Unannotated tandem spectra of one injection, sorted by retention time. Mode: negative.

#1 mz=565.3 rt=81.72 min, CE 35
505.4 = 1000
506.3 = 488

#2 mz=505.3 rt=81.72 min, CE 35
279.2 = 1000

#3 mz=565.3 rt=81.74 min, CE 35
505.5 = 172
506.5 = 429
507.4 = 1000
523.1 = 40

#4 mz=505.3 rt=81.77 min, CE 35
279.3 = 1000

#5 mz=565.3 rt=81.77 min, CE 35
505.5 = 157
506.4 = 508
507.3 = 1000
523.2 = 53

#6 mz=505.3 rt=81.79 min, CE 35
279.3 = 804
280.2 = 1000

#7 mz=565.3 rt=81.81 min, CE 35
505.3 = 88
506.5 = 354
507.4 = 1000

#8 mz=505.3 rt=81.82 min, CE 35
279.3 = 667
280.3 = 1000

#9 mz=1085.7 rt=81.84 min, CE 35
516.4 = 284
593.0 = 308
723.5 = 219
879.6 = 495
891.3 = 1000
909.1 = 615
1009.3 = 611
1024.9 = 895
1039.6 = 424
1041.0 = 540

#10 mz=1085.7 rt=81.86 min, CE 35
383.5 = 347
504.4 = 808
565.0 = 1000
784.0 = 683
1001.3 = 262
1047.4 = 866
1065.9 = 319
1066.8 = 607
1067.4 = 261

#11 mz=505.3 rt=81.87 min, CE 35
279.2 = 642
280.2 = 1000

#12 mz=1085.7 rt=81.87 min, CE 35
565.7 = 610
719.7 = 236
748.3 = 496
771.8 = 651
799.4 = 592
824.0 = 1000
1068.2 = 282

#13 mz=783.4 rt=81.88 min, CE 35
237.2 = 436
249.3 = 543
253.0 = 170
271.1 = 82
384.2 = 60
499.3 = 195
507.4 = 68
517.3 = 166
587.4 = 42
605.2 = 42
695.4 = 70
723.3 = 42
737.8 = 125
739.4 = 89
745.9 = 56
749.3 = 1000
750.0 = 53
765.5 = 189

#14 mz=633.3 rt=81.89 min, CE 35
186.8 = 251
291.0 = 305
293.1 = 131
328.9 = 141
336.1 = 116
375.1 = 155
461.4 = 155
505.2 = 162
507.6 = 198
515.4 = 147
516.3 = 116
523.6 = 130
539.7 = 135
543.3 = 283
561.2 = 218
565.3 = 319
573.3 = 212
575.6 = 346
579.7 = 185
586.7 = 161
587.3 = 129
589.7 = 1000
592.9 = 114
597.5 = 292
605.4 = 905
614.3 = 624
615.0 = 195
615.8 = 302

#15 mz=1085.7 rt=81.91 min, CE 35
431.5 = 493
495.2 = 502
564.1 = 787
564.9 = 1000
754.3 = 679
974.0 = 473
1001.1 = 385
1032.0 = 473
1041.4 = 761
1067.5 = 567

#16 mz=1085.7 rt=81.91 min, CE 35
505.3 = 304
634.2 = 303
658.1 = 375
665.2 = 448
744.6 = 197
775.8 = 392
975.9 = 261
1021.8 = 282
1026.3 = 1000
1065.8 = 820

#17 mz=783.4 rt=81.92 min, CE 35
235.0 = 58
237.3 = 407
249.3 = 420
253.2 = 66
499.2 = 56
507.3 = 117
517.4 = 144
695.0 = 78
725.0 = 82
737.4 = 68
749.5 = 1000

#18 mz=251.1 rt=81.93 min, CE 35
80.9 = 10
100.9 = 20
113.0 = 13
175.1 = 13
177.1 = 7
178.2 = 26
183.1 = 16
189.3 = 45
191.1 = 6
192.5 = 13
194.9 = 13
201.2 = 9
205.9 = 11
207.2 = 124
208.2 = 43
209.0 = 20
221.1 = 7
222.1 = 20
223.0 = 87
233.1 = 64
235.3 = 11
236.1 = 8
251.1 = 1000

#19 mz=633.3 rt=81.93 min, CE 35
259.1 = 130
331.0 = 441
335.2 = 197
363.0 = 99
378.2 = 91
409.6 = 281
413.4 = 140
466.9 = 295
505.1 = 376
531.1 = 251
539.0 = 83
539.8 = 214
543.2 = 260
545.6 = 252
551.4 = 435
557.5 = 99
559.0 = 516
565.3 = 204
571.2 = 99
571.8 = 91
573.2 = 742
575.7 = 817
587.1 = 1000
588.9 = 612
597.4 = 253
605.4 = 833
615.1 = 316
616.4 = 179

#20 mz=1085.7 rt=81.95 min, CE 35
505.5 = 474
564.4 = 160
623.9 = 386
644.0 = 145
657.5 = 561
660.8 = 260
749.3 = 173
889.9 = 1000
982.5 = 258
1018.3 = 116
1067.1 = 332

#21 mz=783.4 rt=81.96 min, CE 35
237.2 = 442
249.3 = 531
463.1 = 43
473.4 = 43
499.3 = 48
507.3 = 62
517.3 = 167
695.3 = 159
739.2 = 90
749.4 = 1000
760.8 = 60
765.5 = 165

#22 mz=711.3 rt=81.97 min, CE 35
279.3 = 645
280.3 = 806
281.3 = 135
416.4 = 40
447.5 = 51
506.4 = 43
517.3 = 428
522.0 = 42
577.5 = 50
621.9 = 77
651.3 = 241
665.3 = 69
675.2 = 48
692.4 = 1000
693.5 = 124

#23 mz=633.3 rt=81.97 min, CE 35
268.4 = 244
353.3 = 129
365.0 = 251
379.4 = 135
384.9 = 135
414.9 = 302
428.9 = 144
429.5 = 246
449.1 = 581
503.5 = 672
521.0 = 262
545.0 = 314
557.5 = 351
559.3 = 695
565.3 = 568
571.3 = 211
571.9 = 129
573.2 = 1000
587.5 = 474
588.9 = 311
591.2 = 282
595.2 = 176
601.3 = 234
605.2 = 949
612.3 = 186
613.0 = 146
615.0 = 470
615.9 = 552

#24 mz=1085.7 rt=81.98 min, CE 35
573.5 = 1000
685.6 = 106
757.6 = 290
833.6 = 114
863.2 = 393
937.3 = 134
939.9 = 242
965.9 = 111
1030.1 = 125
1043.7 = 289
1051.6 = 94
1069.1 = 84

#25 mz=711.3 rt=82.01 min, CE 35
277.5 = 66
279.2 = 960
280.2 = 1000
281.4 = 68
345.1 = 51
395.5 = 56
430.7 = 51
447.5 = 113
448.3 = 148
449.2 = 63
457.3 = 108
460.2 = 69
517.2 = 747
518.1 = 54
525.3 = 54
548.8 = 81
622.3 = 58
637.4 = 58
639.8 = 128
650.6 = 122
651.3 = 318
664.8 = 110
666.9 = 228
687.6 = 50
689.5 = 53
692.3 = 984
693.4 = 292
695.9 = 68

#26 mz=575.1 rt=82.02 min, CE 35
501.0 = 155
531.1 = 1000
556.1 = 45
557.2 = 93

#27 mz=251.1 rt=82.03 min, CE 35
97.1 = 9
149.2 = 16
151.0 = 6
179.2 = 36
181.2 = 14
191.1 = 12
192.9 = 8
195.1 = 17
198.1 = 16
205.1 = 7
206.0 = 33
207.1 = 106
208.3 = 57
209.1 = 30
222.4 = 27
223.1 = 74
233.2 = 58
235.0 = 19
236.1 = 20
251.1 = 1000

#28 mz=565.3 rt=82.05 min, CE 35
505.3 = 1000

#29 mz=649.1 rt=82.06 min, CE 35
565.1 = 174
605.3 = 1000
613.1 = 45
631.6 = 51

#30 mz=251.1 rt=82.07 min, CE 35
81.0 = 8
101.0 = 9
121.0 = 7
149.2 = 21
152.1 = 6
163.0 = 18
165.2 = 8
167.1 = 13
169.0 = 6
179.1 = 40
182.1 = 9
193.3 = 13
195.1 = 27
205.3 = 22
206.3 = 45
207.0 = 85
207.9 = 28
221.7 = 19
222.3 = 47
223.3 = 125
233.4 = 25
234.1 = 13
251.1 = 1000

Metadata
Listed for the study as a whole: Petroselinum crispum, blank sample
Mass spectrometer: LTQ-FT (Thermo Fisher Scientific)
Sample: organism: Petroselinum crispum; treatment: greenhouse grown, 15N labeled; tissue: shoot
Project: LC-MS analysis of parsley
